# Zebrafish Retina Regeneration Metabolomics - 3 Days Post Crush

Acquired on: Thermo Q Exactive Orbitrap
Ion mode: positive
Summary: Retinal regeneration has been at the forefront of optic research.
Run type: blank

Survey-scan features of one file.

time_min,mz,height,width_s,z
4.23,182.985,1.4e5,24,-
4.27,105.954,3.2e5,59,-
4.29,92.071,1.0e5,63,-
4.30,217.107,4.3e6,8,-
4.30,175.954,1.6e5,35,-
4.39,216.981,8.5e4,34,-
4.53,114.091,8.0e6,20,-
4.53,297.863,1.4e5,43,-
4.53,316.274,1.1e5,7,-
4.63,138.122,3.1e6,4,-
4.67,114.091,7.7e6,5,-
4.67,135.101,3.7e6,5,-
4.67,80.948,2.9e5,53,-
4.69,216.922,2.2e5,55,-
4.69,82.945,1.0e5,53,-
4.76,138.122,3.5e6,10,-
4.76,185.983,1.1e6,9,1
4.76,144.957,6.9e5,6,-
4.76,307.892,3.8e5,53,-
4.76,162.967,2.5e5,6,-
4.76,253.920,1.8e5,48,-
4.76,164.128,1.5e5,51,-
4.76,227.009,1.5e5,9,-
4.76,321.908,1.4e5,70,-
4.76,239.905,1.2e5,38,-
4.76,212.944,1.1e5,12,-
4.76,115.954,9.4e4,35,-
4.77,114.091,8.0e6,13,-
4.77,217.107,4.6e6,28,-
4.83,144.982,4.4e6,20,-
4.91,217.107,4.4e6,6,-
4.93,135.101,3.9e6,21,-
4.95,138.122,3.9e6,21,-
4.95,162.997,2.9e5,14,-
4.95,184.979,2.7e5,15,-
5.00,217.107,4.4e6,8,-
5.00,106.086,5.8e5,76,-
5.07,151.111,1.1e5,79,-
5.07,261.973,9.7e4,32,-
5.14,114.091,8.0e6,17,-
5.14,240.967,1.2e5,21,-
5.16,217.107,4.3e6,5,-
5.16,150.112,1.7e5,23,-
5.16,244.946,1.4e5,28,-
5.26,114.091,7.4e6,6,-
5.28,211.012,2.3e6,55,1
5.28,146.165,6.8e5,20,-
5.28,160.181,5.5e5,20,1
5.28,235.012,3.5e5,49,-
5.28,134.972,2.7e5,47,-
5.28,288.921,2.4e5,22,-
5.28,240.967,1.3e5,8,-
5.28,152.947,1.1e5,19,-
5.28,211.996,1.1e5,48,-
5.28,136.106,1.1e5,88,-
5.30,138.122,4.4e6,13,-
5.30,91.114,1.0e6,83,-
5.30,137.118,2.0e5,76,1
5.30,220.934,1.7e5,21,-
5.30,193.973,8.9e4,18,-
5.33,132.102,1.3e5,101,-
5.33,89.071,1.0e5,80,-
5.40,306.894,1.4e5,19,-
5.40,234.950,1.0e5,29,-
5.40,172.106,9.0e4,74,-
5.42,320.910,9.3e4,23,-
5.45,114.091,8.4e6,20,-
5.49,226.951,2.9e6,8,1
5.49,157.083,4.4e5,79,1
5.51,90.977,1.6e6,43,-
5.51,158.964,1.1e6,22,-
5.51,362.925,3.1e5,9,-
5.51,118.086,2.4e5,68,-
5.51,430.913,2.2e5,9,-
5.51,294.938,1.6e5,13,-
5.51,173.078,1.1e5,63,-
5.51,498.900,8.5e4,8,-
5.52,205.068,1.6e5,10,-
5.52,302.937,1.0e5,23,-
5.52,444.928,8.7e4,8,-
5.54,146.092,3.4e5,10,-
5.54,145.097,1.2e5,15,-
5.54,155.081,8.4e4,13,-
5.56,240.967,5.6e5,10,-
5.56,172.979,2.1e5,13,-
5.56,376.941,1.2e5,9,-
5.58,129.052,7.9e5,98,-
5.58,104.993,1.8e5,14,-
5.58,254.946,1.5e5,8,-
5.58,436.859,1.1e5,14,-
5.59,135.101,4.4e6,26,-
5.59,122.081,2.9e6,28,-
5.59,144.063,6.0e5,10,-
5.59,300.884,1.4e5,12,-
5.59,194.117,1.2e5,12,-
5.61,424.867,1.1e5,61,-
5.61,346.890,8.4e4,52,-
5.63,217.107,4.6e6,8,-
5.63,118.972,6.4e5,15,-
5.63,278.903,4.3e5,17,-
5.63,206.138,3.9e5,6,-
5.63,133.982,1.5e5,10,-
5.65,122.081,1.2e7,5,1
5.65,247.957,1.1e5,4,-
5.65,338.869,1.0e5,16,-
5.66,132.077,2.5e5,5,-
5.66,162.907,1.3e5,15,-
5.66,80.948,1.1e5,15,-
5.68,114.091,8.4e6,14,-
5.68,148.034,1.6e5,8,-
5.68,356.880,9.8e4,16,-
5.70,144.982,4.5e6,6,-
5.70,104.071,2.8e6,7,1
5.70,263.160,2.2e5,5,-
5.70,120.048,2.0e5,50,-
5.70,126.053,9.1e4,7,-
5.73,131.081,1.0e5,9,-
5.75,114.091,8.3e6,6,-
5.75,138.058,3.6e5,52,-
5.77,217.107,4.7e6,5,-
5.77,218.936,1.5e5,17,-
5.77,107.967,1.3e5,15,-
5.80,211.012,2.9e6,14,-
5.82,159.076,1.1e5,9,-
5.84,117.066,6.7e5,6,-
5.86,132.077,2.0e5,10,-
5.86,423.063,1.5e5,8,-
5.86,450.082,8.9e4,7,-
5.87,114.091,8.8e6,5,-
5.87,217.107,5.2e6,4,-
5.87,160.133,8.6e4,7,-
5.89,365.105,1.3e8,6,1
5.89,360.149,5.4e6,6,1
5.89,196.996,1.8e6,39,1
5.89,325.112,1.6e6,5,1
5.89,127.039,1.6e6,6,1
5.89,145.049,1.5e6,6,1
5.89,381.078,1.4e6,6,1
5.89,85.029,8.8e5,6,-
5.89,180.086,7.3e5,6,-
5.89,163.060,6.8e5,5,-
5.89,289.091,5.6e5,6,1
5.89,97.029,5.2e5,6,-
5.89,343.123,4.7e5,6,1
5.89,707.220,3.4e5,4,-
5.89,259.081,2.8e5,6,-
5.89,388.181,2.8e5,5,-
5.89,433.092,2.7e5,8,-
5.89,91.275,2.7e5,6,-
5.89,445.048,2.0e5,7,-
5.89,168.065,1.9e5,5,-
5.89,182.981,1.9e5,30,-
5.89,307.102,1.9e5,6,-
5.89,533.154,1.7e5,4,-
5.89,99.044,1.5e5,6,-
5.89,729.202,1.5e5,6,-
5.89,723.185,1.2e5,4,-
5.89,742.156,1.1e5,4,-
5.89,69.034,1.0e5,4,-
5.89,207.159,1.0e5,32,-
5.89,109.029,8.9e4,4,-
5.91,144.982,5.1e6,6,-
5.91,228.038,3.6e5,13,-
5.91,150.991,3.4e5,21,-
5.91,362.096,1.9e5,5,-
5.91,228.019,1.9e5,45,-
5.91,214.004,1.8e5,34,-
5.91,427.075,1.6e5,8,-
5.91,179.970,1.5e5,41,-
5.91,186.993,1.4e5,42,-
5.91,400.040,1.3e5,6,-
5.91,217.985,1.3e5,15,-
5.91,211.006,1.3e5,9,-
5.91,214.023,1.2e5,12,-
5.91,421.024,9.1e4,6,-
5.91,460.061,8.5e4,6,-
5.93,125.107,1.6e5,129,-
5.93,362.105,1.6e5,10,-
5.93,212.009,1.4e5,15,-
5.93,140.986,1.3e5,16,-
5.93,441.091,1.2e5,8,-
5.93,156.980,1.1e5,15,-
5.93,247.165,1.0e5,24,-
5.93,220.996,9.8e4,14,-
5.94,211.012,1.8e7,15,1
5.94,193.985,6.7e6,14,1
5.94,235.012,2.8e6,14,1
5.94,134.972,2.2e6,14,-
5.94,175.999,5.0e5,15,-
5.94,176.959,4.0e5,14,-
5.94,172.975,2.9e5,16,-
5.94,363.089,1.9e5,5,-
5.94,117.946,1.1e5,15,-
5.94,116.962,9.7e4,17,-
5.96,158.972,1.6e6,17,1
5.96,211.996,8.0e5,14,-
5.96,152.983,4.0e5,14,-
5.96,115.954,1.0e5,20,-
5.96,259.012,9.0e4,15,-
5.96,258.962,8.3e4,10,-
5.98,114.091,8.3e6,4,-
5.98,278.903,2.6e5,17,-
5.98,118.972,1.4e5,14,-
5.98,151.999,1.3e5,15,-
6.00,135.956,2.3e5,15,-
6.00,211.007,1.1e5,14,-
6.00,244.946,8.7e4,10,-
6.00,199.949,8.2e4,10,-
6.01,144.982,4.7e6,4,-
6.01,90.055,7.1e5,5,-
6.01,203.113,9.9e4,5,-
6.03,90.977,1.7e5,36,-
6.05,309.203,1.1e5,46,-
6.05,211.018,8.6e4,12,-
6.07,217.107,4.8e6,20,-
6.07,129.066,9.4e4,8,-
6.08,135.101,4.6e6,10,-
6.08,113.107,9.4e5,61,-
6.10,224.045,1.1e6,6,-
6.10,374.117,3.1e5,6,-
6.10,252.076,2.8e5,7,-
6.10,120.003,2.2e5,7,-
6.10,219.028,1.4e5,6,-
6.10,236.897,8.2e4,12,-
6.12,76.040,1.0e5,9,-
6.14,367.120,3.2e5,4,-
6.15,135.101,4.6e6,4,1
6.15,361.979,1.4e5,12,-
6.17,245.063,9.6e4,8,-
6.19,164.930,4.3e5,21,-
6.19,327.079,2.4e5,4,-
6.19,169.058,2.2e5,7,-
6.19,305.097,1.7e5,4,-
6.19,205.003,1.3e5,44,-
6.19,148.060,1.2e5,5,-
6.21,147.076,7.5e5,8,1
6.21,130.050,3.4e5,7,-
6.21,204.019,1.6e5,46,-
6.22,109.060,4.7e5,6,-
6.22,162.112,3.2e5,21,-
6.22,153.024,1.1e5,7,-
6.24,142.948,1.2e6,19,-
6.24,262.906,3.1e5,15,-
6.24,156.077,1.6e5,18,-
6.26,256.299,3.9e5,111,1
6.26,237.954,1.2e5,22,-
6.28,144.982,5.7e6,7,-
6.28,162.076,6.1e5,8,-
6.28,181.139,4.7e5,25,-
6.28,180.086,1.4e5,9,-
6.28,175.119,1.3e5,24,-
6.29,236.956,1.5e5,21,-
6.29,202.068,1.3e5,14,-
6.29,177.957,1.1e5,19,-
6.31,114.091,8.0e6,5,-
6.31,218.984,1.0e5,20,-
6.33,157.170,6.9e5,21,1
6.34,150.112,1.6e5,17,-
6.34,362.963,8.6e4,6,-
6.36,379.990,2.0e5,6,-
6.36,397.017,1.1e5,6,-
6.40,135.101,4.6e6,16,-
6.41,339.139,1.2e6,6,1
6.43,114.092,8.0e6,5,-
6.43,148.060,4.2e5,5,-
6.43,123.964,3.5e5,93,-
6.43,198.160,2.0e5,12,-
6.43,131.962,8.7e4,89,-
6.45,175.975,2.0e5,10,-
6.47,210.028,2.8e5,10,-
6.47,233.078,2.7e5,75,-
6.47,193.002,2.4e5,10,-
6.48,144.982,6.6e6,17,-
6.48,196.144,1.1e5,20,-
6.50,234.906,1.2e5,20,-
6.50,173.165,9.4e4,21,-
6.52,234.956,1.5e5,22,-
6.54,117.139,1.7e5,5,-
6.55,155.974,7.1e6,7,-
6.55,258.110,2.0e5,5,-
6.55,163.968,2.0e5,13,-
6.55,204.995,1.3e5,13,-
6.57,121.966,7.1e5,93,-
6.57,165.965,1.3e5,13,-
6.59,157.974,7.3e5,36,-
6.59,193.930,1.8e5,23,-
6.59,183.993,1.0e5,80,-
6.59,264.938,1.0e5,21,-
6.59,206.992,8.3e4,16,-
6.61,160.181,5.4e5,31,1
6.62,146.165,7.3e5,30,1
6.62,184.144,1.3e5,10,-
6.62,253.951,8.6e4,22,-
6.64,144.982,5.6e6,36,-
6.64,342.880,8.6e4,10,-
6.66,301.904,3.6e5,13,-
6.66,159.969,3.4e5,7,-
6.66,315.919,2.7e5,15,-
6.66,196.950,2.1e5,22,-
6.66,319.915,1.4e5,19,-
6.66,356.896,1.0e5,12,-
6.66,223.961,9.8e4,19,-
6.66,329.935,8.3e4,13,-
6.68,238.027,2.5e5,25,-
6.68,287.888,1.3e5,13,-
6.68,342.930,1.3e5,13,-
6.68,154.990,8.7e4,35,-
6.68,237.977,8.4e4,18,-
6.69,182.985,1.7e6,40,1
6.69,195.005,6.2e5,24,1
6.69,198.001,2.2e5,24,-
6.69,195.160,1.7e5,9,-
6.69,224.011,1.6e5,19,-
6.69,139.963,1.3e5,22,-
6.69,96.961,9.1e4,23,-
6.71,197.000,1.0e7,26,1
6.71,141.958,1.8e6,38,1
6.71,153.979,9.5e5,24,1
6.71,113.964,2.7e5,34,-
6.71,180.990,1.2e5,41,-
6.71,216.031,9.6e4,21,-
6.73,225.207,3.7e5,79,1
6.73,114.948,3.1e5,25,-
6.73,171.989,2.5e5,23,-
6.73,132.958,2.2e5,20,-
6.73,317.920,1.7e5,15,-
6.73,176.996,1.1e5,17,-
6.75,155.974,1.5e7,23,1
6.75,173.985,3.8e6,24,1
6.75,156.975,3.5e5,24,-
6.75,158.978,2.8e5,5,1
6.75,116.972,2.0e5,22,-
6.75,140.996,2.0e5,28,-
6.75,111.985,1.8e5,25,-
6.75,303.904,1.6e5,18,-
6.75,114.956,1.2e5,29,-
6.75,191.164,1.1e5,106,-
6.76,199.001,9.7e6,19,1
6.76,202.994,5.2e5,19,-
6.76,175.001,2.8e5,13,-
6.76,98.961,2.1e5,20,-
6.76,141.983,2.0e5,21,-
6.76,201.997,1.8e5,17,-
6.76,193.154,1.5e5,10,-
6.76,197.139,9.9e4,7,-
6.76,72.938,9.1e4,31,-
6.76,305.899,8.9e4,23,-
6.76,100.510,8.3e4,17,-
6.76,118.967,8.3e4,23,-
6.78,159.970,2.4e6,18,1
6.78,177.980,1.1e6,18,1
6.78,139.988,4.9e5,21,-
6.78,98.512,1.9e5,24,-
6.78,116.948,1.2e5,17,-
6.78,133.975,8.5e4,18,-
6.80,99.513,1.6e5,23,-
6.80,321.915,1.1e5,27,-
6.80,157.978,9.7e4,23,-
6.82,318.918,1.5e5,26,-
6.82,72.081,1.4e5,10,-
6.82,160.970,1.3e5,17,-
6.82,236.956,1.0e5,16,-
6.82,111.020,9.0e4,22,-
6.83,110.020,9.7e4,22,-
6.85,240.027,1.6e5,19,-
6.85,142.991,8.2e4,27,-
6.87,181.139,1.2e6,10,-
6.87,175.119,2.2e5,12,-
6.89,158.972,8.8e6,12,-
6.90,75.056,9.8e4,157,-
6.92,132.958,1.5e5,13,-
6.92,342.869,1.0e5,20,-
6.94,217.107,5.2e6,62,-
6.96,114.091,8.7e6,40,-
6.96,184.985,1.0e6,27,1
6.96,304.902,3.7e5,32,-
6.96,322.913,1.4e5,31,-
6.96,306.902,1.4e5,26,-
6.96,292.887,1.2e5,24,-
6.96,345.929,1.1e5,32,-
6.96,324.913,1.0e5,23,-
6.96,362.942,9.1e4,18,-
6.97,199.999,1.3e7,27,1
6.97,241.025,3.0e5,24,-
6.97,111.519,2.0e5,18,-
6.97,226.012,1.8e5,30,-
6.97,163.965,9.1e4,26,-
6.99,143.959,5.1e5,28,-
6.99,145.954,2.1e5,27,-
6.99,140.985,1.8e5,27,-
6.99,115.964,1.0e5,28,-
6.99,310.897,8.6e4,24,-
7.01,158.972,1.3e7,7,1
7.01,186.981,4.0e5,28,-
7.01,172.975,2.2e5,30,-
7.01,114.983,2.2e5,26,-
7.01,307.900,2.1e5,22,-
7.01,234.947,1.7e5,7,-
7.01,236.947,1.4e5,7,-
7.01,199.994,9.5e4,10,-
